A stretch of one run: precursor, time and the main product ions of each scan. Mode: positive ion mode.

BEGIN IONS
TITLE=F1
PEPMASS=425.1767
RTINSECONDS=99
346.119 100
245.076 73
203.091 60
227.065 50
231.095 46
134.040 40
217.075 33
246.081 31
347.126 30
195.086 25
217.112 25
124.099 23
245.105 23
116.030 23
END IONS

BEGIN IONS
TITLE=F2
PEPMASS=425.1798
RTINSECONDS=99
245.075 100
346.123 100
203.104 87
231.095 81
134.036 56
314.171 35
227.068 32
226.122 20
242.155 19
185.082 19
232.100 19
156.077 18
185.065 18
246.066 18
END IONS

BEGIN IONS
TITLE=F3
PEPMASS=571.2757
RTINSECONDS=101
187.109 100
268.089 57
227.100 41
201.121 33
367.166 32
258.108 30
201.111 29
286.100 29
380.039 23
281.098 22
115.048 20
240.089 20
130.054 19
428.233 19
END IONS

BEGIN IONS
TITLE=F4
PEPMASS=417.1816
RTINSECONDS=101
303.098 100
183.147 87
159.096 58
219.137 54
316.197 48
144.084 47
125.070 45
284.145 40
211.138 39
256.146 37
197.143 28
229.156 28
201.123 25
320.142 23
END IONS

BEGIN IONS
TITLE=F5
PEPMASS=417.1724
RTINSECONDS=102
183.146 100
159.091 73
303.094 64
125.071 50
256.145 48
211.148 38
129.102 32
211.123 30
169.132 25
219.132 21
197.121 20
316.197 20
160.107 17
298.178 17
END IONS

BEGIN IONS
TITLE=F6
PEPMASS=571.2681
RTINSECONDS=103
187.104 100
268.094 73
269.097 44
226.126 32
339.172 31
235.802 31
286.102 29
244.131 29
185.059 28
481.153 22
258.109 21
153.069 19
504.672 18
201.121 18
END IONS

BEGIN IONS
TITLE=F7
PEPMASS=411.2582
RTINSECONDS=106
213.121 100
116.071 18
214.124 11
171.147 10
197.130 3
98.057 2
199.138 2
172.144 2
100.077 1
297.125 1
129.099 1
304.032 1
392.239 1
137.073 1
END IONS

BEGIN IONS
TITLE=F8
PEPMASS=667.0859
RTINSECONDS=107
622.013 100
622.123 24
623.010 11
539.993 5
477.973 4
623.129 4
624.013 3
539.937 3
540.047 3
558.016 2
393.947 2
541.094 2
540.989 1
624.101 1
END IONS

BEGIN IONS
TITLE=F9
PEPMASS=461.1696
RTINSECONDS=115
167.082 100
215.091 29
130.048 24
201.085 23
226.173 21
102.052 19
212.146 19
165.097 18
136.079 16
226.106 16
171.096 15
299.168 15
226.123 15
246.082 15
END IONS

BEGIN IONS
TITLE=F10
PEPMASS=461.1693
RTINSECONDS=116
167.080 100
201.111 26
142.079 20
229.157 19
243.077 17
129.099 17
130.053 15
258.090 15
152.010 15
215.083 14
156.079 13
120.068 13
202.091 12
459.237 12
END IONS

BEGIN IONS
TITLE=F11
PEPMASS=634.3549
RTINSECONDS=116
244.129 100
245.127 50
571.327 31
147.077 28
292.170 28
300.153 24
254.144 22
391.239 22
341.174 20
246.099 19
343.190 18
201.063 18
184.100 17
359.098 17
END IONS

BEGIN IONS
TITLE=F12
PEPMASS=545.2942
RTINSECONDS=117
244.134 100
259.095 55
245.132 47
226.117 42
146.027 32
276.104 30
301.149 29
147.073 29
145.058 28
198.138 21
110.066 20
168.098 20
235.122 19
203.107 19
END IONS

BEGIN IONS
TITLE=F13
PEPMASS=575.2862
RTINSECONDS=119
428.216 100
226.119 68
245.132 66
331.158 56
575.279 43
120.080 42
203.105 31
218.143 30
217.138 29
102.061 24
195.108 20
427.927 18
341.190 18
224.155 17
END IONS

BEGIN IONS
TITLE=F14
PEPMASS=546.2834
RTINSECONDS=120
244.128 100
147.077 35
185.165 31
187.070 31
300.166 29
115.083 29
148.067 27
227.112 23
159.075 22
203.056 20
259.093 18
198.123 17
211.105 17
356.162 16
END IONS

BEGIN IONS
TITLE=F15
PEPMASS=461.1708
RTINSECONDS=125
167.082 100
201.091 29
215.082 16
104.051 13
155.081 10
219.094 10
195.081 9
168.089 8
372.142 7
309.160 7
145.055 7
201.126 7
121.081 6
185.057 6
END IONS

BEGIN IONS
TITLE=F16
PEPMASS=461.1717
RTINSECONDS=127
167.081 100
201.089 27
102.053 21
395.170 19
229.155 17
168.089 15
131.118 12
155.073 11
148.066 10
325.159 10
202.139 9
104.048 9
195.071 9
424.223 9
END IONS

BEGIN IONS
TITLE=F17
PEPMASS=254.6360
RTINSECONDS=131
110.075 100
227.123 58
227.098 27
122.063 16
153.087 16
158.122 16
213.112 15
135.087 15
199.111 15
96.071 15
224.122 14
138.038 14
243.042 13
181.079 13
END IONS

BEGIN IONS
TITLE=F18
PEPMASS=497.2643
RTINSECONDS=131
230.114 100
155.082 52
215.137 19
213.084 16
231.115 11
127.084 11
149.116 8
325.123 8
335.135 7
185.055 7
350.120 7
408.244 7
211.144 6
280.101 6
END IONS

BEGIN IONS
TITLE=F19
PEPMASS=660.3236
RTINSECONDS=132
244.128 100
660.330 89
244.093 88
306.120 81
374.121 62
419.210 54
215.143 41
133.059 36
391.221 36
249.103 33
258.102 33
385.199 31
391.156 31
473.191 24
END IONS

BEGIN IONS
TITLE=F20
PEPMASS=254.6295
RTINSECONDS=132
110.071 100
143.119 42
227.109 41
181.105 31
178.055 25
166.058 25
190.112 24
162.104 22
224.154 20
116.057 19
245.088 18
181.129 17
158.003 17
251.089 16
END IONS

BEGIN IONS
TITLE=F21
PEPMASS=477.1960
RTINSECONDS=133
477.203 100
378.132 67
237.121 67
379.131 20
138.055 20
235.065 19
215.141 16
281.081 12
447.174 12
263.054 10
282.082 10
378.073 8
110.085 7
195.105 7
END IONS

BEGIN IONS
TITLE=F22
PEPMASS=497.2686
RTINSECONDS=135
230.111 100
155.080 54
231.117 34
127.088 31
215.141 28
133.062 18
213.089 18
324.129 10
231.080 8
251.107 7
343.211 7
244.122 7
102.045 7
137.070 7
END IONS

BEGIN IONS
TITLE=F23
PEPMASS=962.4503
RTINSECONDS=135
508.263 100
509.250 23
508.326 18
227.124 12
419.222 8
110.067 7
509.199 6
510.250 6
227.085 5
510.195 5
510.284 5
419.164 4
340.199 4
391.209 4
END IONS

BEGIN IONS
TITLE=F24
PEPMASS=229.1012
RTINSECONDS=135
181.097 100
125.074 35
153.104 30
182.103 16
126.079 4
153.058 3
98.066 3
118.088 3
100.929 3
170.057 3
197.088 3
116.930 3
212.099 2
182.912 2
END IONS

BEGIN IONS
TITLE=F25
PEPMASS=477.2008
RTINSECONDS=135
477.196 100
378.124 88
237.120 57
215.137 21
235.071 17
263.064 17
379.129 15
238.131 11
138.050 11
236.079 9
281.059 8
249.094 8
360.124 7
264.070 7
END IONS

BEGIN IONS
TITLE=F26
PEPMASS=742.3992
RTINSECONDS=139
215.137 100
288.191 82
171.112 51
175.108 28
289.193 14
216.142 9
455.215 8
143.117 4
290.198 3
118.084 3
129.102 3
169.131 3
176.107 3
217.119 3
END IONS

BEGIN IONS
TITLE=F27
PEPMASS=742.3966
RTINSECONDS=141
215.137 100
288.192 95
171.112 45
175.107 41
455.211 23
289.198 19
216.143 11
266.117 10
143.126 8
315.176 8
680.303 6
576.292 6
456.220 6
110.073 6
END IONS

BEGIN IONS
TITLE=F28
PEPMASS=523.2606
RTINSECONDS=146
217.117 100
201.126 17
243.112 15
244.134 15
358.138 13
244.106 10
132.078 10
456.200 10
199.106 9
147.079 9
209.056 7
346.192 7
218.118 7
309.159 6
END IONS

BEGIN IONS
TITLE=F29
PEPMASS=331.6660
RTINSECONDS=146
306.120 100
249.099 63
221.105 43
129.102 17
130.044 15
147.081 15
250.099 13
175.091 13
307.123 12
244.134 11
130.071 10
223.077 10
148.063 10
278.133 9
END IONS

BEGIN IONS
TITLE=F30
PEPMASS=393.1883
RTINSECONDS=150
324.154 100
133.061 83
227.100 77
195.114 58
296.155 47
278.110 42
199.104 40
341.181 34
325.160 33
197.130 32
110.074 30
102.057 29
167.114 28
297.138 27
END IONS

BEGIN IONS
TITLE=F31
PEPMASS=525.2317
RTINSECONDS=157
110.071 100
227.110 57
244.128 44
525.233 30
147.076 17
217.114 12
156.078 10
228.116 10
209.099 10
181.110 9
111.075 8
436.191 8
245.138 7
271.115 6
END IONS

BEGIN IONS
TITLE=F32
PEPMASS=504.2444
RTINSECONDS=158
244.128 100
147.080 47
201.129 21
203.107 21
233.128 19
110.074 18
215.137 17
217.122 17
234.134 15
199.069 14
173.128 13
197.125 12
248.116 12
158.101 11
END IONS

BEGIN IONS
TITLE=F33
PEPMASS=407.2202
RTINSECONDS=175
217.121 100
183.150 56
211.146 39
159.078 24
312.197 24
187.075 22
286.141 18
294.184 14
215.143 14
199.110 13
218.125 12
244.164 9
383.189 8
318.165 8
END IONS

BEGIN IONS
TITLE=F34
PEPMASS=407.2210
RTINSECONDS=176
217.119 100
183.152 81
211.144 46
312.194 33
159.077 32
187.073 21
218.123 17
199.111 16
268.163 16
215.139 16
294.178 14
197.131 12
383.185 12
313.193 12
END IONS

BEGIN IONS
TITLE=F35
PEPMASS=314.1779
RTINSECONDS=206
217.133 100
245.126 69
155.080 11
302.154 11
218.134 11
229.151 9
120.082 6
252.126 6
257.131 5
158.098 4
246.130 4
303.154 4
274.160 4
304.152 3
END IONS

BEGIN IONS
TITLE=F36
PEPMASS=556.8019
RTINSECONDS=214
332.147 100
227.099 93
199.111 73
171.150 65
455.264 52
314.123 50
245.131 49
215.142 45
472.289 44
199.138 41
342.180 40
217.137 38
360.177 36
244.119 25
END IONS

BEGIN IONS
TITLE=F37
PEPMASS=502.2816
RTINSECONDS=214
173.130 100
215.141 100
226.123 67
340.163 66
230.117 54
229.157 52
453.251 35
245.129 31
183.147 30
217.138 25
216.137 23
116.076 21
136.079 21
365.219 21
END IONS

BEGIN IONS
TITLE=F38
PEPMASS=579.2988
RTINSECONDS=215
229.157 100
212.107 23
230.162 15
309.151 14
287.142 14
326.207 12
534.227 11
263.140 10
365.217 10
183.152 9
141.105 9
185.095 9
244.132 8
167.084 8
END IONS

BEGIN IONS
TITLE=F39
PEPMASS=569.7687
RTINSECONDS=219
525.266 100
569.761 64
525.764 59
441.218 58
561.260 41
441.724 30
561.755 30
512.756 25
526.263 20
430.189 20
394.194 16
310.154 16
136.078 14
229.157 13
END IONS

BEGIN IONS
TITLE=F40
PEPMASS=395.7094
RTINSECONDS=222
261.121 100
127.089 71
136.072 68
237.135 63
217.134 60
120.078 52
229.149 51
245.128 47
251.146 44
155.083 43
302.136 38
110.070 37
220.107 37
286.178 30
END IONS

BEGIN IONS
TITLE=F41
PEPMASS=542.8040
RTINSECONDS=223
360.186 100
263.141 95
212.104 39
169.137 31
296.191 29
197.135 21
229.157 16
230.112 16
183.147 15
361.189 14
213.093 12
337.228 12
195.118 11
263.084 11
END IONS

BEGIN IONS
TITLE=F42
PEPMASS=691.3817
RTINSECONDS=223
244.129 100
215.139 51
245.129 30
229.154 26
217.132 15
316.185 15
527.266 14
212.103 14
689.411 14
638.357 14
439.303 13
376.186 13
121.091 12
213.109 12
END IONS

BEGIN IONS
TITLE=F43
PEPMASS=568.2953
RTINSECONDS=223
116.071 100
127.084 61
229.153 59
110.071 54
175.094 40
495.212 31
230.116 31
203.088 27
279.097 26
326.209 25
227.098 23
311.177 23
245.128 22
439.286 22
END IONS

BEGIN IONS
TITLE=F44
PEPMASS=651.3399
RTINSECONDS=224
229.153 100
212.099 36
440.254 16
343.201 16
244.134 15
184.107 14
230.160 11
167.081 11
441.258 7
230.116 6
309.130 6
245.138 6
309.154 6
211.147 5
END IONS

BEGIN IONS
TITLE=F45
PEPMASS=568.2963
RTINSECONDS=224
116.068 100
226.116 55
136.074 45
495.229 44
513.243 42
229.153 39
127.086 36
525.252 35
102.055 34
187.112 33
468.245 32
342.183 31
539.185 31
384.225 29
END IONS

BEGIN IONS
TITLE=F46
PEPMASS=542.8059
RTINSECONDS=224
360.190 100
263.143 83
197.131 46
215.138 42
212.102 38
361.193 29
245.112 28
230.112 27
264.145 27
296.200 22
331.155 20
217.124 19
244.126 18
342.186 17
END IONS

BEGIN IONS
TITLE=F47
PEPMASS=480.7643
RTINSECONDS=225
244.129 100
136.077 56
211.147 51
310.211 46
197.130 45
235.141 38
245.128 37
263.143 36
454.262 34
217.133 32
155.082 28
337.219 24
423.294 21
127.089 21
END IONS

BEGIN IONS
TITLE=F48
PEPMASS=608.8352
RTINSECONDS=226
230.120 100
245.130 94
229.146 91
230.101 89
116.066 86
217.130 76
171.115 75
183.146 73
408.192 57
364.158 56
337.225 53
199.141 50
218.130 48
326.203 47
END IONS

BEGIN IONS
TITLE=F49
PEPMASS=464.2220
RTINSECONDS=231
407.673 100
408.170 40
358.141 19
359.155 9
409.667 9
316.657 7
155.087 7
323.166 6
336.144 6
360.243 6
251.144 6
137.081 6
407.193 6
229.171 5
END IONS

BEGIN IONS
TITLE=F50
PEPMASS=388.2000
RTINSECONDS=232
384.667 100
346.668 90
212.142 69
305.165 68
368.664 68
369.659 65
361.171 60
215.143 59
171.146 56
367.139 54
320.130 52
191.079 50
381.671 50
297.133 49
END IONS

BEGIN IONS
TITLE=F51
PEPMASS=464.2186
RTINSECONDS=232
407.677 100
408.183 35
336.149 15
217.130 15
358.655 12
205.083 12
441.220 12
333.163 12
166.092 12
409.695 12
199.107 11
270.129 11
461.148 11
136.074 11
END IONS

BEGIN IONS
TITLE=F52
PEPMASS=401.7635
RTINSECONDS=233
229.155 100
251.150 80
364.238 50
376.202 34
362.183 19
223.149 17
363.203 17
234.127 16
166.056 16
183.149 14
233.141 13
346.228 13
211.147 13
279.148 11
END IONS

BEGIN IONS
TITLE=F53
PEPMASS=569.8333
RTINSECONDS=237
245.118 100
227.102 70
185.165 56
120.077 55
213.160 41
230.110 38
568.292 36
229.150 35
199.103 34
342.191 33
341.685 30
455.247 30
183.151 29
358.194 29
END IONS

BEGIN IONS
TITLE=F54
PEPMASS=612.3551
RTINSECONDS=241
344.184 100
199.146 97
583.330 77
227.106 69
171.152 53
455.265 30
197.128 30
229.114 26
326.180 22
427.287 22
584.347 22
245.131 20
199.111 19
342.180 18
END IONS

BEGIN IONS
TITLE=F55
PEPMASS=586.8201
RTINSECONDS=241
245.117 100
583.338 73
455.264 57
227.108 56
342.175 47
342.195 45
183.147 42
120.079 41
246.131 39
229.158 35
166.087 34
230.120 30
310.224 29
169.133 29
END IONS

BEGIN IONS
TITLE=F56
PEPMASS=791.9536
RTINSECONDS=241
692.888 100
693.378 90
211.148 53
326.206 51
693.858 49
636.346 41
693.915 38
578.805 34
635.354 34
530.258 23
635.859 22
530.778 20
473.723 18
530.809 18
END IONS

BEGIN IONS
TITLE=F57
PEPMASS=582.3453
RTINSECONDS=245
244.130 100
147.077 18
245.136 17
229.154 10
211.144 10
155.082 10
423.311 8
246.131 7
274.154 7
183.150 7
227.105 6
407.239 6
116.071 6
215.153 5
END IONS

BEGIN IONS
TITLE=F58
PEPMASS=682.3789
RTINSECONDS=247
360.191 100
263.140 94
361.197 57
229.155 40
197.130 37
428.224 31
453.230 28
264.145 27
654.363 26
340.167 25
198.125 24
212.099 24
230.115 21
625.364 20
END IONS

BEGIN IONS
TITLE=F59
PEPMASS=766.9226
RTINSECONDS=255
508.285 100
409.216 100
344.188 72
583.333 67
310.142 38
169.129 33
607.377 32
607.341 32
227.097 28
480.283 28
345.184 23
381.207 23
486.267 23
583.383 23
END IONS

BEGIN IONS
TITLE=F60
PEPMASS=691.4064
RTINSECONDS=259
344.192 100
245.117 92
227.107 73
342.182 59
556.371 38
292.164 37
583.315 37
583.346 37
211.140 35
638.342 33
183.150 32
399.215 31
230.119 31
455.283 30
END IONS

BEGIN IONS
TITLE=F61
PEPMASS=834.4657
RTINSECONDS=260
344.183 100
455.262 32
227.101 31
583.312 30
494.301 27
733.872 26
827.429 25
682.407 24
361.215 24
524.274 23
783.405 23
326.225 21
688.416 21
183.142 21
END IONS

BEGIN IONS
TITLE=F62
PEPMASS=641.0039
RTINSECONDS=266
602.026 100
229.158 39
550.268 32
628.464 32
598.077 32
543.914 31
200.139 30
526.215 28
475.203 27
632.304 27
245.132 26
261.135 25
326.199 25
319.054 25
END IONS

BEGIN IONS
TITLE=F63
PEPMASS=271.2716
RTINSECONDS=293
240.227 100
241.227 23
194.872 12
95.078 11
240.263 10
183.999 10
226.920 10
198.101 9
183.166 9
129.065 8
254.254 8
131.987 8
207.882 5
249.191 3
END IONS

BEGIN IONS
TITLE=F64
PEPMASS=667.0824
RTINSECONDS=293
622.021 100
623.046 14
540.025 11
558.026 6
624.021 5
622.167 3
478.010 3
290.917 3
622.198 3
456.421 3
227.067 3
496.296 3
437.134 3
209.121 2
END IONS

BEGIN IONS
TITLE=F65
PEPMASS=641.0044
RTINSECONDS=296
602.010 100
229.011 40
410.193 39
197.125 36
311.020 35
581.992 33
638.273 32
336.862 31
607.529 29
424.888 29
284.108 28
215.134 27
209.132 27
306.105 26
END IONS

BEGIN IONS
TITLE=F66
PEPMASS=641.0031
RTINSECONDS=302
602.025 100
602.050 83
180.022 48
323.097 45
164.914 44
288.209 42
388.974 42
518.024 41
581.996 40
559.113 37
601.965 37
183.152 36
266.872 36
589.145 36
END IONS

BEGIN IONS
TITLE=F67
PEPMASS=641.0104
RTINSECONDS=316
602.034 100
354.978 21
329.976 17
622.035 16
536.037 16
452.688 16
469.030 16
540.078 16
623.053 16
371.067 15
581.836 15
409.950 15
547.180 14
533.168 14
END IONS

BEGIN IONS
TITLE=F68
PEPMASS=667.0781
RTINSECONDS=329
622.030 100
623.057 14
540.001 10
624.071 4
475.987 4
622.149 4
349.158 4
477.990 3
225.936 3
622.842 3
530.130 3
234.874 3
416.003 2
621.545 2
END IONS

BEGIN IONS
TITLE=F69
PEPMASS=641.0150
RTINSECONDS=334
602.033 100
615.454 57
473.089 51
179.064 49
395.091 44
440.880 41
313.306 33
501.102 33
459.269 33
324.283 32
358.246 31
370.933 28
429.976 28
532.917 28
END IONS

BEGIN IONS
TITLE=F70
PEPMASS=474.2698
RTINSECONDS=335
311.255 100
431.214 78
432.207 35
194.992 26
195.014 26
176.986 25
333.261 24
414.187 21
391.012 18
423.149 16
447.202 15
413.187 15
351.159 14
333.222 14
END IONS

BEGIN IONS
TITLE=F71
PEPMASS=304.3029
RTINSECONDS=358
212.244 100
213.230 16
192.893 16
246.152 11
302.301 10
181.019 8
118.915 5
232.163 5
END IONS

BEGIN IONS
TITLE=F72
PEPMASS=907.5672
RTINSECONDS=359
313.273 100
454.294 63
436.283 30
455.297 16
314.281 15
393.241 13
216.065 10
282.275 7
315.283 6
437.290 6
456.302 5
438.300 4
454.222 4
216.094 3
END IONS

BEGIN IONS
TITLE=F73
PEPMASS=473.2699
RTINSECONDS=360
433.234 100
313.282 30
346.956 16
450.203 14
415.181 13
449.207 11
415.216 11
467.225 11
415.245 10
195.000 10
120.973 9
335.270 9
324.054 7
364.960 7
END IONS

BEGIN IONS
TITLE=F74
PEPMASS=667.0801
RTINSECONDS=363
622.042 100
540.016 14
623.058 12
540.051 12
621.913 10
623.992 8
623.001 7
472.932 6
447.005 5
347.130 5
321.086 5
494.000 4
329.938 4
363.778 4
END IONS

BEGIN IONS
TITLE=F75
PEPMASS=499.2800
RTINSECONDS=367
459.250 100
475.201 44
339.288 36
475.222 36
457.182 16
476.211 15
457.216 15
458.213 14
441.228 13
475.265 13
340.275 12
441.260 11
379.277 10
339.220 10
END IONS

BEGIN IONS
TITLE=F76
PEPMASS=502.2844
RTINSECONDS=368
459.240 100
339.286 90
460.241 34
340.295 23
475.211 22
194.999 18
176.995 15
339.232 12
192.960 11
441.238 11
95.086 9
120.968 9
364.977 7
460.323 7
END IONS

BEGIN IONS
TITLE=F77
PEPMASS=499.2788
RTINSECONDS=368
459.244 100
339.282 24
475.207 23
441.236 15
195.002 13
460.251 8
457.192 7
340.291 7
476.213 5
459.080 5
123.121 4
458.199 4
379.279 4
458.709 4
END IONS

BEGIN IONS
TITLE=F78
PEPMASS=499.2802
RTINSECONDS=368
459.255 100
475.223 19
460.282 19
339.286 19
177.003 16
379.284 16
460.250 15
441.232 15
120.969 15
340.290 12
457.174 11
457.224 11
121.097 10
299.163 10
END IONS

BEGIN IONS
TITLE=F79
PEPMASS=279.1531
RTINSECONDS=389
149.025 100
150.025 20
134.980 17
162.049 13
265.010 13
125.065 12
194.861 11
149.074 10
251.077 8
111.046 7
195.014 5
END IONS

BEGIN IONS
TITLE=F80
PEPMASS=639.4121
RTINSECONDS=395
639.414 100
100.956 25
525.500 17
199.994 17
328.891 17
578.197 14
469.359 14
378.838 14
331.237 13
602.028 12
291.069 12
215.069 11
637.402 11
204.964 10
END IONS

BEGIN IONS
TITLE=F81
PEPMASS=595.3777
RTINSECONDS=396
326.926 100
212.974 85
254.836 79
437.157 76
430.053 70
401.858 65
383.206 61
375.208 55
460.986 55
333.164 49
267.249 45
499.111 45
464.017 33
559.010 30
END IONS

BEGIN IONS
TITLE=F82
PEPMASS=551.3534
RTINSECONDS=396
551.355 100
189.004 6
270.017 5
199.095 5
473.251 4
305.245 4
162.923 4
328.183 4
411.293 4
359.232 4
412.938 4
532.425 4
425.185 3
310.993 3
END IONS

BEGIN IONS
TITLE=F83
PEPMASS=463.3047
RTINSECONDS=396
463.302 100
188.039 15
156.075 14
111.087 12
186.080 12
372.999 12
96.902 12
188.070 12
379.140 11
204.880 11
397.190 11
199.083 11
415.197 11
245.066 10
END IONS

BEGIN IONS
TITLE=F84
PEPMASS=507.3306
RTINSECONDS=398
507.326 100
461.259 7
243.129 7
367.316 7
384.947 6
110.031 6
170.077 6
284.894 5
347.025 5
381.172 5
392.218 5
269.055 5
268.941 5
365.167 4
END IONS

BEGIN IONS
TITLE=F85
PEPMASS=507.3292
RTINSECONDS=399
507.330 100
367.315 11
368.303 9
142.090 8
215.082 7
155.060 7
156.071 6
297.776 6
381.199 6
462.266 5
192.952 5
421.213 5
191.034 5
327.790 5
END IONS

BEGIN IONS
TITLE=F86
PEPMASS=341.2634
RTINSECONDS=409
341.267 100
232.130 17
227.122 15
324.210 14
212.051 12
209.043 11
248.897 10
185.103 8
311.195 6
315.160 5
END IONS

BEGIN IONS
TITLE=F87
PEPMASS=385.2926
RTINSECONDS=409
385.291 100
324.326 22
157.138 7
326.309 7
325.322 7
231.978 6
191.060 5
324.378 5
247.947 5
211.975 5
339.361 5
200.875 4
313.223 4
END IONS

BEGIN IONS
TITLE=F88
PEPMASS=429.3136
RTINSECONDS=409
429.316 100
265.214 12
249.149 10
213.010 10
281.177 10
247.007 9
309.774 8
311.244 8
311.292 8
360.121 7
402.242 4
371.235 3
END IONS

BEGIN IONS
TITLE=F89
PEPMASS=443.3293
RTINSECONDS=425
296.327 100
332.026 84
384.209 66
399.218 64
214.905 63
323.223 52
325.320 50
426.083 44
361.216 31
408.397 27
END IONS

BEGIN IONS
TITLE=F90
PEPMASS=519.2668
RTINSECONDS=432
519.261 100
503.223 12
456.197 12
339.146 10
445.946 10
193.026 9
363.160 8
115.075 8
339.290 8
503.009 8
366.362 7
307.111 7
236.135 6
445.275 6
END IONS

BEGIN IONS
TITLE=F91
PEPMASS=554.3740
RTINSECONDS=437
554.372 100
418.762 11
201.858 10
256.828 10
512.985 10
464.235 9
551.215 9
495.258 9
497.024 9
431.777 9
350.244 8
503.238 8
311.922 8
353.217 8
END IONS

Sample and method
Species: Vibrio mediterranei and Vibrio coralliilyticus
MS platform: maXis
Material: bacterial culture
Treatment: coculture
Setting: 28 °C
Method: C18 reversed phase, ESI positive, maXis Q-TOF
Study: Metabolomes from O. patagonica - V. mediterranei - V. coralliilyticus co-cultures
